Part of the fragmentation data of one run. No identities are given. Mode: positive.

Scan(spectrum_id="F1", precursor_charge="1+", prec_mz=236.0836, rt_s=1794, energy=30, msms=[
    (52.446, 3.9),
    (60.497, 3.9),
    (77.129, 4.4),
    (92.010, 4.5),
    (148.737, 4.4),
    (220.023, 4.4),
    (236.084, 100.0)
])

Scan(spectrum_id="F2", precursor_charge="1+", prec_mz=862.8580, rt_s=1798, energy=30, msms=[
    (92.008, 34.0),
    (95.085, 11.6),
    (214.981, 10.4),
    (224.846, 9.6),
    (245.837, 9.5),
    (283.262, 82.6),
    (311.293, 100.0),
    (324.932, 10.4),
    (563.497, 37.1),
    (577.516, 22.4),
    (578.577, 20.0),
    (591.527, 13.2),
    (697.692, 11.2),
    (862.849, 40.5)
])

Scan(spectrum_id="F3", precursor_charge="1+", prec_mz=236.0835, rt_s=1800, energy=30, msms=[
    (50.343, 3.9),
    (67.500, 3.6),
    (71.700, 3.7),
    (72.951, 4.2),
    (75.049, 3.7),
    (113.640, 4.3),
    (155.714, 4.4),
    (165.691, 4.9),
    (236.083, 100.0)
])

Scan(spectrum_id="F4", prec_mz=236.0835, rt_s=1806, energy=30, msms=[
    (59.916, 3.9),
    (154.944, 5.6),
    (203.965, 6.1),
    (236.083, 100.0)
])

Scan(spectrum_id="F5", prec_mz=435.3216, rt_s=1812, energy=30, msms=[
    (55.008, 63.9),
    (92.009, 100.0),
    (139.044, 82.3),
    (217.949, 93.9),
    (324.351, 94.3),
    (395.800, 94.9)
])

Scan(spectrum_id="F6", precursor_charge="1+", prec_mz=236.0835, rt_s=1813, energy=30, msms=[
    (70.990, 4.3),
    (150.994, 4.7),
    (159.946, 3.8),
    (205.916, 5.1),
    (236.083, 100.0)
])

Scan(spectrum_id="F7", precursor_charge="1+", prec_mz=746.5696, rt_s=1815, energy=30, msms=[
    (52.849, 19.4),
    (53.618, 22.8),
    (53.695, 23.6),
    (65.587, 19.3),
    (66.379, 24.0),
    (68.157, 20.9),
    (92.008, 100.0),
    (162.485, 24.9),
    (482.325, 32.8)
])

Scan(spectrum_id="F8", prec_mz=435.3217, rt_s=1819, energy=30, msms=[
    (70.978, 28.3),
    (92.010, 100.0),
    (105.878, 28.9),
    (206.975, 29.9)
])

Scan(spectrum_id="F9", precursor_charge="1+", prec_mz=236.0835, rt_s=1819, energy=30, msms=[
    (102.988, 5.0),
    (107.893, 4.2),
    (147.087, 4.7),
    (236.083, 100.0)
])

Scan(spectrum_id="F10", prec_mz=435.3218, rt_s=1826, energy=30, msms=[
    (51.980, 58.1),
    (68.003, 69.5),
    (76.938, 70.3),
    (77.076, 73.4),
    (141.015, 74.8),
    (151.136, 81.3),
    (408.745, 100.0)
])

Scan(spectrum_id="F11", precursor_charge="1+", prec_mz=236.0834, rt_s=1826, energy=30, msms=[
    (82.968, 4.5),
    (84.080, 4.5),
    (90.973, 4.6),
    (92.008, 4.7),
    (236.082, 100.0)
])

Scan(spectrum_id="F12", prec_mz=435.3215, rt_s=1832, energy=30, msms=[
    (67.071, 78.8),
    (101.115, 75.9),
    (106.068, 100.0),
    (107.043, 77.1),
    (213.162, 95.4),
    (408.961, 87.9)
])

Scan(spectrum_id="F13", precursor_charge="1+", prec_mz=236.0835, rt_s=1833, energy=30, msms=[
    (66.914, 3.9),
    (92.010, 6.7),
    (103.925, 3.7),
    (180.020, 4.5),
    (236.083, 100.0)
])

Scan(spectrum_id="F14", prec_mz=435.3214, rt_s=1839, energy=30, msms=[
    (102.848, 100.0),
    (105.384, 80.8),
    (120.582, 81.8),
    (185.018, 90.4)
])

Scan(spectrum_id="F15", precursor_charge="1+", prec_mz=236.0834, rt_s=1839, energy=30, msms=[
    (92.009, 3.8),
    (103.915, 3.6),
    (134.868, 3.9),
    (153.158, 4.5),
    (226.942, 4.0),
    (236.082, 100.0)
])

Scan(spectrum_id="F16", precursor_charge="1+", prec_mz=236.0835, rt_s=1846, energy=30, msms=[
    (55.951, 3.5),
    (89.988, 3.4),
    (92.011, 5.8),
    (236.082, 100.0)
])

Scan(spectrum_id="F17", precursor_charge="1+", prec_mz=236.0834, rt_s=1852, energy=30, msms=[
    (58.935, 4.0),
    (67.023, 3.9),
    (92.009, 5.0),
    (101.962, 4.2),
    (180.942, 5.1),
    (218.083, 4.5),
    (236.083, 100.0)
])

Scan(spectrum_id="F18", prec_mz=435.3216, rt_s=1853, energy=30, msms=[
    (80.014, 70.0),
    (83.250, 64.6),
    (88.332, 64.5),
    (88.702, 59.6),
    (88.806, 58.5),
    (92.705, 62.0),
    (121.703, 70.8),
    (195.390, 74.3),
    (365.088, 100.0),
    (408.891, 83.8)
])

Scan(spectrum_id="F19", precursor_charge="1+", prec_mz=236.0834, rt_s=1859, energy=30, msms=[
    (65.970, 3.7),
    (181.137, 5.1),
    (199.184, 4.6),
    (236.083, 100.0)
])

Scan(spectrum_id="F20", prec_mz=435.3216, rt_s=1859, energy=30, msms=[
    (59.412, 64.8),
    (92.011, 100.0),
    (95.086, 71.0),
    (217.067, 82.9)
])

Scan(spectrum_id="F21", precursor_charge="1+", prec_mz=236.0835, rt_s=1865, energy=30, msms=[
    (52.077, 2.9),
    (86.056, 3.3),
    (236.083, 100.0)
])

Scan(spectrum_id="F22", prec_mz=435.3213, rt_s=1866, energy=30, msms=[
    (57.070, 59.4),
    (57.940, 68.8),
    (65.907, 66.2),
    (88.943, 72.6),
    (139.071, 75.8),
    (184.065, 93.8),
    (186.193, 87.3),
    (285.954, 100.0),
    (433.192, 96.4)
])

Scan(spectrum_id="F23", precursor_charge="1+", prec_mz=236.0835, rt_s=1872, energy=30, msms=[
    (82.007, 3.7),
    (92.009, 4.4),
    (143.895, 3.7),
    (182.820, 3.4),
    (236.082, 100.0)
])

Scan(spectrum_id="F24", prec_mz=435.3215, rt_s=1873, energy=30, msms=[
    (62.919, 82.7),
    (94.083, 81.4),
    (115.892, 95.9),
    (142.155, 81.4),
    (316.118, 87.4),
    (378.944, 100.0)
])

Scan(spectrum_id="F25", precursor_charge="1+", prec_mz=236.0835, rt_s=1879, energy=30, msms=[
    (51.494, 3.8),
    (55.380, 3.5),
    (71.564, 3.8),
    (92.009, 7.8),
    (129.627, 4.3),
    (236.083, 100.0)
])

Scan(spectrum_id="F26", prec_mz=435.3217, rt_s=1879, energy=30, msms=[
    (58.405, 72.9),
    (66.360, 69.6),
    (76.690, 70.6),
    (77.321, 80.4),
    (78.330, 94.8),
    (88.205, 75.5),
    (88.622, 100.0),
    (129.420, 87.6),
    (201.372, 91.4),
    (241.704, 88.0)
])

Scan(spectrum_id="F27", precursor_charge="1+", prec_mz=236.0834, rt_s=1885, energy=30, msms=[
    (68.082, 4.4),
    (84.880, 4.0),
    (87.881, 4.2),
    (92.010, 4.9),
    (236.082, 100.0)
])

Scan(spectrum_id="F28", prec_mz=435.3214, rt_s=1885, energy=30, msms=[
    (88.903, 87.9),
    (114.849, 86.9),
    (170.005, 100.0),
    (223.744, 91.0)
])

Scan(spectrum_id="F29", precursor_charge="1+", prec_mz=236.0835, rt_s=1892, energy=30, msms=[
    (64.984, 3.7),
    (86.121, 4.6),
    (89.952, 4.5),
    (92.009, 6.6),
    (140.036, 4.1),
    (148.955, 5.0),
    (216.202, 4.4),
    (236.082, 100.0)
])

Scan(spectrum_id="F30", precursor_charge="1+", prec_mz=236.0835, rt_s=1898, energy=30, msms=[
    (51.610, 2.9),
    (87.882, 4.1),
    (94.437, 3.5),
    (195.840, 4.5),
    (236.082, 100.0)
])

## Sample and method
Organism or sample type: Mus musculus
Acquired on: Thermo Q Exactive Orbitrap
Preparation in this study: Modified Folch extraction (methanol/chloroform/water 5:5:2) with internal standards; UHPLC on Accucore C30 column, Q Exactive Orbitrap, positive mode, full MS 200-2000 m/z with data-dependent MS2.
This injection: genotype: wild type; time: 96 h; treatment: odd-chain fatty acid mix (FA 15:0, FA 17:0); material: differentiated adipocytes (cultured cells); strain: 3T3-L1; dose: 100 uM
Data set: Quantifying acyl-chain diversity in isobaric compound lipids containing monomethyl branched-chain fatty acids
